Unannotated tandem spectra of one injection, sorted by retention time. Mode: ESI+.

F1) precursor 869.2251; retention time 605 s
mz,I
237.078,60
238.077,20
299.063,40
355.068,56
356.070,35
357.070,48
359.023,39
360.024,26
373.098,18
869.223,999

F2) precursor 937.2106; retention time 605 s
mz,I
373.070,668
374.072,228
447.089,312
541.122,641
542.116,240
543.114,220
869.226,999
870.225,842
871.222,703
872.224,250

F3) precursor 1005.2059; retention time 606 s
mz,I
226.946,111
869.058,90
869.226,999
870.080,57
870.225,880
871.219,835
872.064,61
872.223,353
873.231,168
874.202,53

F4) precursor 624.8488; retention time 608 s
mz,I
158.963,531
216.922,564
218.914,166
226.952,999
393.971,96
413.977,74
477.982,77
540.010,215
622.029,910
623.028,253

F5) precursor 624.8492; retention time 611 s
mz,I
158.964,604
216.922,771
218.921,214
226.951,838
331.959,94
477.972,119
540.013,243
558.026,89
622.027,999
623.036,304

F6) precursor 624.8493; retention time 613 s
mz,I
158.965,387
216.923,421
226.947,547
289.939,64
352.874,72
475.976,65
540.003,169
558.018,63
622.031,999
623.031,195

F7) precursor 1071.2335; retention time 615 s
mz,I
467.102,227
507.092,364
541.119,999
542.119,461
543.118,285
615.140,290
1003.248,588
1004.246,616
1005.246,551
1006.244,292

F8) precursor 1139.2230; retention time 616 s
mz,I
507.095,59
541.122,112
542.119,48
615.138,46
1003.247,999
1004.246,967
1005.248,899
1006.247,452
1007.249,228
1008.247,77

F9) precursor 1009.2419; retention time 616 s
mz,I
1004.248,85
1005.245,898
1006.245,999
1007.243,677
1009.242,124

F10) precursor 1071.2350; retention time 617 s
mz,I
467.102,210
507.090,312
541.120,999
542.122,435
543.119,264
615.139,253
1003.248,544
1004.248,508
1005.247,454
1006.249,263

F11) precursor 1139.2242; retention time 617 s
mz,I
507.090,63
541.126,171
542.122,79
615.136,56
1003.249,999
1004.249,950
1005.249,872
1006.248,450
1007.239,169
1008.254,71

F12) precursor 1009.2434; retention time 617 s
mz,I
1004.246,95
1005.246,894
1006.246,999
1007.242,686
1009.244,152

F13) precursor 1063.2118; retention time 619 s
mz,I
216.916,48
226.950,59
1003.250,262
1004.170,90
1004.243,243
1005.107,70
1005.250,274
1006.240,148
1007.241,120
1063.214,999

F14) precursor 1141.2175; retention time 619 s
mz,I
541.110,101
1003.095,95
1003.249,999
1004.108,115
1004.249,879
1005.233,519
1006.124,127
1006.249,516
1007.254,322
1008.239,168

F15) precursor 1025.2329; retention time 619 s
mz,I
467.092,271
468.119,149
507.091,218
541.122,999
542.116,558
543.116,203
581.114,150
615.136,273
616.138,175
689.160,186

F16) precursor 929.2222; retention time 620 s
mz,I
167.057,51
169.051,36
226.952,56
239.090,35
241.089,37
301.063,19
355.063,19
415.030,47
925.266,24
929.221,999

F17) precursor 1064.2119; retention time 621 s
mz,I
226.946,131
270.967,85
299.051,70
352.895,111
362.928,66
1003.245,151
1004.243,205
1005.239,149
1006.228,77
1064.206,999

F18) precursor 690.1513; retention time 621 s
mz,I
158.961,169
167.041,107
216.919,526
218.911,98
226.949,999
227.045,130
352.892,97
359.029,128
686.451,119
687.415,135

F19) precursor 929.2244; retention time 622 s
mz,I
158.964,74
167.053,52
169.047,59
216.917,75
226.912,45
226.952,230
239.097,62
240.072,49
352.896,68
929.227,999

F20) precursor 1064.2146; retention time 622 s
mz,I
226.952,139
362.888,55
430.909,75
1003.186,68
1003.254,94
1004.244,99
1005.199,77
1005.279,70
1007.272,72
1064.218,999

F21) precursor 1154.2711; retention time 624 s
mz,I
158.968,41
216.913,44
226.945,92
352.892,39
355.072,47
430.904,49
467.094,56
472.893,38
744.636,61
1154.259,999

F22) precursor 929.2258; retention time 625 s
mz,I
167.050,30
216.922,18
225.045,19
226.950,56
239.066,17
239.093,60
240.097,17
241.092,15
294.932,17
929.225,999

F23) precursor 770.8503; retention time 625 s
mz,I
158.964,151
226.951,999
294.935,108
362.916,91
430.917,57

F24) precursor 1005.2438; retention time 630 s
mz,I
226.950,92
430.927,41
1003.104,107
1003.249,999
1005.248,930

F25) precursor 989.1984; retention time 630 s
mz,I
167.053,87
216.923,41
225.042,37
226.951,204
239.095,121
240.095,47
312.032,41
352.878,48
685.009,55
989.195,999

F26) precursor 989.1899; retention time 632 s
mz,I
167.057,34
226.947,42
239.093,41
240.098,22
299.042,18
430.911,21
670.933,17
683.991,20
853.210,19
989.193,999

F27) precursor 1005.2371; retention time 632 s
mz,I
158.965,68
226.952,106
239.093,57
352.885,40
1003.015,61
1003.065,55
1003.243,999
1005.248,911

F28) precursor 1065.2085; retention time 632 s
mz,I
135.024,82
167.053,60
226.953,88
285.036,47
356.074,45
430.908,51
925.100,102
1062.971,71
1063.214,957
1065.219,999

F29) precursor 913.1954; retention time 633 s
mz,I
226.950,48
299.058,99
301.057,45
355.070,104
356.065,72
357.061,59
361.023,53
371.096,48
373.079,46
913.191,999

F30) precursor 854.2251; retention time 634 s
mz,I
167.048,29
223.064,37
226.951,84
299.060,53
312.030,48
355.053,32
357.073,35
361.009,37
379.918,33
854.225,999

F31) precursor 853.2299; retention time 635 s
mz,I
223.061,27
299.060,45
301.063,28
355.068,78
357.062,64
359.021,51
360.025,35
373.088,27
431.081,31
853.228,999

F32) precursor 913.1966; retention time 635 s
mz,I
226.950,119
299.064,93
355.069,186
356.072,119
357.065,165
853.220,135
854.235,162
855.228,126
856.240,95
913.200,999

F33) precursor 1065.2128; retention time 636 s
mz,I
158.965,107
200.952,53
226.953,183
270.981,51
854.213,45
855.207,52
914.194,50
1063.017,53
1063.220,925
1065.200,999

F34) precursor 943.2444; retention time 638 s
mz,I
237.077,79
239.086,42
299.057,50
355.066,108
356.070,70
357.066,40
359.026,36
360.022,40
431.086,36
943.244,999

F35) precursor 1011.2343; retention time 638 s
mz,I
447.090,789
448.093,295
467.104,217
541.121,650
542.120,272
543.116,250
943.246,999
944.248,954
945.246,829
946.239,379

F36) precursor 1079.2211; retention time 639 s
mz,I
447.083,57
943.242,999
944.069,63
944.243,980
945.243,775
946.241,389
947.246,137

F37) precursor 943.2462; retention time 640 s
mz,I
237.079,98
238.078,44
239.081,53
299.054,34
355.069,103
356.069,65
357.068,66
359.027,58
361.028,35
943.243,999

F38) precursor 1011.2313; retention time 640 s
mz,I
447.092,887
448.090,231
521.109,233
541.125,689
542.114,342
543.116,219
943.243,978
944.245,999
945.240,906
946.252,543

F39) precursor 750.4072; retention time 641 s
mz,I
693.354,46
709.382,999
710.381,451
711.227,45
711.382,483
712.385,134

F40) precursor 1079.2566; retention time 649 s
mz,I
226.951,103
270.971,44
336.905,44
362.915,52
943.244,120
944.255,56
945.213,44
1077.141,142
1077.272,726
1079.266,999

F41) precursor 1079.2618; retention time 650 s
mz,I
1077.264,872
1079.269,999

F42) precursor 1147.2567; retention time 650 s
mz,I
467.101,309
541.121,999
542.121,636
543.118,409
581.113,434
615.138,308
1077.271,463
1078.270,466
1079.264,429
1080.262,274

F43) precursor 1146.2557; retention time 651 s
mz,I
467.100,212
541.119,999
542.120,521
543.119,354
581.113,426
615.140,377
1077.265,585
1078.266,609
1079.265,599
1080.265,353

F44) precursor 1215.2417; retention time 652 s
mz,I
541.117,119
542.121,68
581.113,81
1077.263,928
1078.266,999
1079.266,937
1080.264,603
1081.265,343
1082.260,159
1083.265,49

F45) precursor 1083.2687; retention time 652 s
mz,I
1078.265,180
1079.267,898
1080.265,999
1081.262,690
1083.263,156

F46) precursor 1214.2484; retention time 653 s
mz,I
541.117,134
542.116,66
581.110,94
1077.268,954
1078.270,999
1079.265,984
1080.265,586
1081.151,66
1081.266,344
1082.267,126

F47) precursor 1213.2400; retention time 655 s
mz,I
541.121,137
542.115,72
615.146,82
1077.259,902
1078.125,89
1078.265,999
1079.269,843
1080.263,486
1081.271,183
1082.260,59

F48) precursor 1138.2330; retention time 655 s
mz,I
362.925,70
1077.202,85
1077.274,208
1078.221,78
1078.264,174
1078.325,68
1079.257,116
1080.265,149
1081.242,68
1138.230,999

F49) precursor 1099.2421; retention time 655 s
mz,I
226.948,232
467.102,382
468.102,202
541.115,999
542.121,532
543.115,546
581.111,456
615.140,450
617.134,271
689.158,210

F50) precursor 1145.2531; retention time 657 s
mz,I
467.104,366
541.116,999
542.121,539
543.121,357
582.113,284
615.140,432
616.137,290
1077.277,514
1078.261,524
1079.258,436

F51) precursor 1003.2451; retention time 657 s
mz,I
167.056,94
226.957,146
239.058,40
239.085,74
299.042,36
362.919,37
418.990,42
430.911,40
476.995,37
1003.244,999

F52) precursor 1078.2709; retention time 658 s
mz,I
223.061,31
226.950,46
299.070,25
355.071,77
357.065,33
361.017,24
371.113,24
372.104,59
431.074,34
1078.271,999

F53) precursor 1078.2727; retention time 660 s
mz,I
167.053,43
226.954,47
299.061,33
355.059,48
356.075,33
357.069,36
371.091,41
373.083,44
1076.296,43
1078.269,999

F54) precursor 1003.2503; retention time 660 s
mz,I
158.963,44
167.060,61
225.049,44
226.955,212
239.097,131
240.094,45
356.066,42
416.026,39
475.987,43
1003.254,999

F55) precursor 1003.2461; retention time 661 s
mz,I
158.961,34
168.060,38
226.951,187
239.098,115
240.099,69
241.096,33
300.063,46
415.033,35
430.932,33
1003.249,999

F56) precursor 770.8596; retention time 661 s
mz,I
158.962,141
226.903,61
226.951,999
294.939,107
362.928,134
430.918,43

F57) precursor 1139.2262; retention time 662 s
mz,I
226.951,125
362.919,59
430.900,38
498.893,75
598.857,50
639.089,41
1136.962,44
1137.049,63
1137.237,716
1139.238,999

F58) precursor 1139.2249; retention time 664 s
mz,I
200.931,65
200.956,53
223.061,65
226.955,163
362.922,90
541.096,77
566.885,100
1137.079,87
1137.227,626
1139.228,999

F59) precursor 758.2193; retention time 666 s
mz,I
167.056,640
225.042,460
226.949,412
239.095,601
299.059,999
300.060,402
355.069,352
359.025,755
360.025,303
415.034,301

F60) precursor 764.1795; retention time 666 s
mz,I
158.963,173
167.052,220
169.052,111
226.040,106
226.949,394
299.059,222
300.060,157
301.046,129
361.016,107
764.180,999

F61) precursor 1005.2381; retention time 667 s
mz,I
167.065,88
226.952,573
362.923,173
430.893,126
437.159,109
701.182,81
788.031,91
1003.066,80
1003.245,999
1005.248,960

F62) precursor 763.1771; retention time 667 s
mz,I
167.053,221
216.924,137
226.950,324
239.090,158
299.062,275
301.055,172
359.020,140
360.030,132
361.022,134
763.177,999

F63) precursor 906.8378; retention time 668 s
mz,I
158.964,150
226.894,50
226.951,999
294.933,140
362.928,401
364.929,43
430.821,64
430.913,299
498.903,132
566.890,85

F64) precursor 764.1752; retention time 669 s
mz,I
167.056,216
216.920,250
218.920,321
226.952,985
270.983,189
285.008,229
299.061,265
301.063,205
361.027,242
764.180,999

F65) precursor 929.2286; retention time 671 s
mz,I
148.064,30
158.961,49
200.956,31
226.914,35
226.948,134
239.095,34
240.110,31
294.937,58
580.967,32
929.227,999

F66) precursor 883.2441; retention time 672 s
mz,I
226.947,186
237.009,91
237.081,975
238.077,252
239.076,351
270.976,227
294.934,97
311.089,110
404.911,101
883.238,999

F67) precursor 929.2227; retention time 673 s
mz,I
167.051,41
216.915,41
222.084,39
225.034,60
226.949,205
294.945,38
362.921,64
430.911,54
566.872,43
929.225,999

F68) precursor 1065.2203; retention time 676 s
mz,I
103.008,53
226.953,287
354.874,65
430.899,117
488.866,56
490.301,53
566.882,64
1062.986,59
1063.073,188
1063.211,999

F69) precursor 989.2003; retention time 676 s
mz,I
226.955,291
239.088,50
312.046,61
355.073,63
361.021,51
362.932,104
375.077,56
447.891,83
987.055,57
987.211,999

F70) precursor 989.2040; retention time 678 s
mz,I
158.955,53
226.947,160
355.069,59
356.072,75
357.066,53
362.900,52
566.906,41
987.018,46
987.216,999
989.210,981

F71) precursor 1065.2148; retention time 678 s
mz,I
226.954,281
430.916,72
927.188,81
927.263,158
928.247,212
929.239,151
930.245,87
1063.075,128
1063.227,893
1065.204,999

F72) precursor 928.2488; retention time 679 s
mz,I
216.908,74
226.948,111
301.058,60
355.063,69
356.025,55
357.068,71
359.034,54
373.072,54
373.095,47
928.249,999

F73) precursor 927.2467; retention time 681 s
mz,I
226.948,47
299.057,57
355.066,141
356.062,84
357.062,95
359.024,78
360.024,60
371.094,52
373.084,63
927.248,999

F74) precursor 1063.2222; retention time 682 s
mz,I
167.056,149
226.950,113
239.091,109
927.249,890
928.250,728
929.236,606
930.221,261
930.251,314
931.264,100
1063.208,999

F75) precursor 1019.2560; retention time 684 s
mz,I
226.948,246
237.080,67
270.976,65
294.933,64
360.022,62
361.024,55
362.936,64
373.077,60
1017.262,999
1019.258,903

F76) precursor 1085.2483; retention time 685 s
mz,I
447.091,283
521.106,704
522.099,296
541.113,729
542.117,370
543.115,208
1017.260,901
1018.260,999
1019.251,662
1020.247,359

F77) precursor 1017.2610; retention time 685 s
mz,I
237.077,108
238.079,67
299.060,94
355.066,187
356.072,98
357.068,80
359.025,105
371.097,72
431.085,75
1017.261,999

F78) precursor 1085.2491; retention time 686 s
mz,I
447.093,285
521.107,551
522.112,274
541.120,848
542.121,402
543.115,257
1017.257,867
1018.263,999
1019.267,878
1020.259,437

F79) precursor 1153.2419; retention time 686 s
mz,I
1017.088,52
1017.263,999
1018.263,950
1019.040,50
1019.111,63
1019.265,788
1020.260,415
1021.194,70
1021.261,150
1022.269,87

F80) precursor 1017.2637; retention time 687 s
mz,I
237.075,142
299.059,95
355.069,169
356.067,89
357.066,86
359.027,75
371.104,69
429.082,72
430.091,66
1017.260,999

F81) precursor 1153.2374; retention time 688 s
mz,I
521.111,43
1017.260,999
1018.131,131
1018.253,789
1019.261,815
1020.257,565
1021.259,207
1022.248,61
1153.248,104

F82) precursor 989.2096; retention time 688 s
mz,I
226.955,244
243.938,118
312.039,73
356.072,91
357.067,151
362.931,122
373.099,73
430.918,72
987.211,999
989.223,617

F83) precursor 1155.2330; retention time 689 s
mz,I
226.949,125
294.930,77
1017.258,999
1018.250,787
1019.146,134
1019.264,703
1020.254,338
1021.259,258
1022.268,144
1153.262,124

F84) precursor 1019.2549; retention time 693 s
mz,I
200.953,114
216.924,85
226.951,288
237.079,83
270.971,136
355.076,66
472.912,68
1017.137,154
1017.262,999
1019.263,845

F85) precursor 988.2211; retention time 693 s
mz,I
158.956,87
225.052,77
226.952,473
299.063,123
356.065,69
357.062,114
362.930,120
372.109,71
373.084,111
988.213,999

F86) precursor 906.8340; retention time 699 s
mz,I
158.959,70
226.902,67
226.950,999
227.957,70
294.937,166
362.928,241
430.911,270
498.896,78

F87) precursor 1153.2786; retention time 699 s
mz,I
226.954,176
298.077,59
355.068,76
357.065,100
430.080,60
474.926,68
1017.257,70
1151.171,205
1151.290,923
1153.287,999

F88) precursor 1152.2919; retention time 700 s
mz,I
299.061,46
355.072,85
356.063,62
357.068,56
359.026,39
371.100,70
373.098,46
429.090,35
431.088,32
1152.286,999

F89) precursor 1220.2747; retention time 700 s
mz,I
467.101,327
541.118,999
542.120,552
543.114,331
615.141,398
655.129,407
1151.287,415
1152.292,447
1153.291,483
1154.295,242

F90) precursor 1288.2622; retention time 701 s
mz,I
541.119,190
542.127,107
655.108,98
1151.292,993
1152.290,887
1153.289,999
1154.290,580
1155.287,322
1156.217,100
1156.298,190

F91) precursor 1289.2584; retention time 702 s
mz,I
541.120,142
542.124,97
655.133,109
1151.284,989
1152.290,946
1153.286,999
1154.286,733
1155.287,434
1156.277,194
1157.288,86

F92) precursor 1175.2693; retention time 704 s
mz,I
211.019,148
467.100,362
468.108,172
469.103,155
541.121,999
542.118,575
543.120,439
615.141,297
617.136,133
655.128,225

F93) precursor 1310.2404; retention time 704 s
mz,I
467.104,230
541.118,999
542.114,507
543.118,291
581.110,199
615.136,368
616.130,204
655.128,423
656.130,147
657.128,181

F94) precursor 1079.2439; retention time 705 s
mz,I
167.047,180
225.042,112
238.091,85
239.085,240
417.010,89
535.951,81
640.114,91
1077.230,354
1077.272,334
1079.244,999

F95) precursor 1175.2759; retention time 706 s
mz,I
430.910,207
467.107,405
468.102,214
541.046,149
541.118,999
542.121,489
543.118,280
615.138,327
616.122,190
655.129,234

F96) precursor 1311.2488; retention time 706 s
mz,I
467.090,141
541.118,999
542.116,317
543.120,289
581.118,164
615.138,303
616.141,187
655.128,289
656.141,228
657.122,167

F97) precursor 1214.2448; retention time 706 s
mz,I
467.101,328
541.065,282
541.124,999
542.102,187
615.141,463
655.124,295
1151.288,565
1152.294,505
1212.264,305
1214.237,342

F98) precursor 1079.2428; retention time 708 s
mz,I
167.059,98
226.951,126
239.095,124
418.997,52
430.913,57
810.571,53
846.064,48
1077.201,112
1077.278,183
1079.257,999

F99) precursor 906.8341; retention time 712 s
mz,I
158.963,77
226.951,999
227.958,48
294.936,187
362.924,283
430.917,279
498.889,56
566.896,46

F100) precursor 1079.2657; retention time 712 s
mz,I
184.982,77
226.931,91
226.955,129
239.091,68
294.938,71
362.930,84
514.944,68
1077.156,157
1077.248,579
1079.272,999

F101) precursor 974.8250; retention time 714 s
mz,I
158.966,79
226.953,999
294.949,126
362.924,482
364.931,54
430.858,135
430.917,350
498.877,80
498.914,199
702.864,59

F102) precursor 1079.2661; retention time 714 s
mz,I
226.955,354
240.092,63
270.976,50
362.918,51
396.968,43
430.906,111
1077.037,63
1077.176,185
1077.267,520
1079.265,999

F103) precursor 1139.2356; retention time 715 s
mz,I
158.932,82
210.055,82
226.952,356
294.937,83
362.934,175
430.918,79
464.922,103
1137.198,276
1137.257,247
1139.223,999

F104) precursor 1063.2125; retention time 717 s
mz,I
226.949,380
239.099,61
312.027,44
362.899,46
362.928,140
430.912,106
447.920,62
521.855,61
1061.229,128
1063.219,999

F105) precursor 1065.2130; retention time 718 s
mz,I
158.961,212
226.947,223
239.094,79
357.074,79
362.921,109
459.037,64
1061.220,75
1062.219,115
1063.216,999
1065.212,957

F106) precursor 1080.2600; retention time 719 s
mz,I
226.916,92
226.948,167
294.922,142
373.034,67
810.486,66
1077.150,150
1077.267,565
1078.093,66
1078.288,760
1080.257,999

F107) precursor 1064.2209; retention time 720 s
mz,I
158.964,132
226.950,999
239.090,176
243.940,150
312.013,158
362.923,175
430.905,260
515.889,126
1061.224,173
1062.244,334

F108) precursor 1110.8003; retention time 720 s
mz,I
158.964,100
226.952,999
294.947,135
362.921,409
430.911,689
498.902,486
566.893,297
634.793,130
634.890,181
702.881,128

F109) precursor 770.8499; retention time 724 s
mz,I
158.964,206
226.949,999
294.937,42
362.925,127
430.909,47

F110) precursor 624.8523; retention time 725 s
mz,I
158.964,162
200.950,60
216.922,335
218.923,90
226.950,472
477.960,77
540.005,181
558.025,51
622.033,999
623.028,177

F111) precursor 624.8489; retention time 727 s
mz,I
158.964,406
200.949,220
216.923,577
218.919,228
226.952,767
415.980,89
477.993,171
539.995,190
622.028,999
623.038,224

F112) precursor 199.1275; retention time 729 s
mz,I
148.981,117
153.045,48
153.084,52
169.077,228
173.037,47
181.114,999
182.113,125
185.129,43

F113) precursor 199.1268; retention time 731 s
mz,I
132.954,51
148.976,245
150.977,78
153.037,56
169.038,75
169.077,182
173.036,71
181.114,999
182.115,253
183.114,64

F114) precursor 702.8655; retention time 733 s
mz,I
158.963,253
226.951,999
294.938,40
362.924,102

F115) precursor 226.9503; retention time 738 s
mz,I
115.053,53
116.971,103
121.965,63
144.066,51
157.082,47
162.991,999
164.004,46
164.987,167
196.102,45
225.147,55

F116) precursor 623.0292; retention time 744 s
mz,I
331.951,131
393.968,218
415.965,170
455.987,167
475.996,209
477.987,421
540.007,999
541.009,138
558.013,328
623.032,729

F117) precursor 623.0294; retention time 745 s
mz,I
393.969,281
413.969,113
415.970,127
455.986,254
475.999,199
477.988,377
540.007,939
541.008,109
558.017,329
623.030,999

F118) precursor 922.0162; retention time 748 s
mz,I
220.940,37
301.135,129
302.154,62
661.998,41
677.996,67
770.251,35
789.945,36
823.560,33
922.013,999

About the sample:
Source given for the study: animalia
MS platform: maXis
Preparation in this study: Bile extracts, positive mode LC-MS/MS on a Bruker maXis instrument.
Method: positive mode LC-MS/MS, maXis
Material: bile
Data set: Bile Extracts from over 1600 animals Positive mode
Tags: Bile Acids, Animals, Bile Salts
